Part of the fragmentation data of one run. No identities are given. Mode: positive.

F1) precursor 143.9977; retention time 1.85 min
84.0440 321
84.9583 999
85.0788 293
99.0442 283
102.0666 302
121.9702 293
125.9844 525
132.0535 316
141.0599 297
143.9970 288

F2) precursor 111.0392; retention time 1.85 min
77.0299 231
77.9971 333
87.0050 564
88.0222 999
97.0323 365
97.9904 295
99.0131 306
100.0320 344
106.0333 285
109.0330 242

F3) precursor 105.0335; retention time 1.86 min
87.0449 458
90.8929 416
92.0166 354
95.0624 312
105.0355 999

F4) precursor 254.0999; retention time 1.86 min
79.0532 570
114.0661 654
163.0773 999
173.1005 495
195.0976 560
196.9738 598
197.0436 616
200.0833 504
228.0191 504
238.0524 551

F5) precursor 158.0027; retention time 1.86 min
78.9967 577
97.0675 628
112.0872 566
116.9761 628
117.9289 556
121.1022 659
126.0416 618
141.0939 659
141.9666 679
153.0767 999

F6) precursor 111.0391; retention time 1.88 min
79.0195 490
88.0029 344
88.0234 999
90.0043 337
96.0088 375
97.0281 592
98.0082 395
99.0245 426
101.9823 388
109.0420 426

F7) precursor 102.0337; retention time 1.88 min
79.0171 679
80.8738 125
84.9617 119
87.9955 36
88.0229 999
91.0257 151
92.0777 93
97.0299 413
100.0301 161

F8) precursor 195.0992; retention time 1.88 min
104.9592 455
148.9843 500
149.9834 418
167.9762 567
172.0191 634
172.9607 567
176.9405 432
179.0120 462
193.0647 432
195.0971 999

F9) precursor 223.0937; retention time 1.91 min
105.0399 638
139.0084 553
140.1500 914
141.9540 999
156.9856 553
180.9725 617
193.9415 563
196.1990 723
204.9299 882
204.9726 957

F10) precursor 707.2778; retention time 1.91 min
246.1199 233
365.1349 999
366.1360 437
367.1432 186
407.1158 186
434.0682 175
524.0238 233
574.3585 183
585.5142 190
705.2071 179

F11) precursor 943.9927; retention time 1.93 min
553.3273 476
610.6406 476
631.7943 654
652.0232 476
659.1704 514
708.9309 504
735.5600 672
743.1176 532
941.4789 588
943.9952 999

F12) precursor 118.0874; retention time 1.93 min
99.0779 187
115.9317 119
116.1073 75
118.0860 999

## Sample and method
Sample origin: Homo sapiens
Acquired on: maXis (Bruker Daltonics maXis series)
Preparation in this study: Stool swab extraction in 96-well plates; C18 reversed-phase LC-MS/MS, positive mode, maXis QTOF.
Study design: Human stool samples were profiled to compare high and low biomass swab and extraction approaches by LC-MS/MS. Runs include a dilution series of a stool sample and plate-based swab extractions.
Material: human stool
Study: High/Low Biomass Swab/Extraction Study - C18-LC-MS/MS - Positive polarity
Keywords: HighBiomass, LowBiomass
Accession: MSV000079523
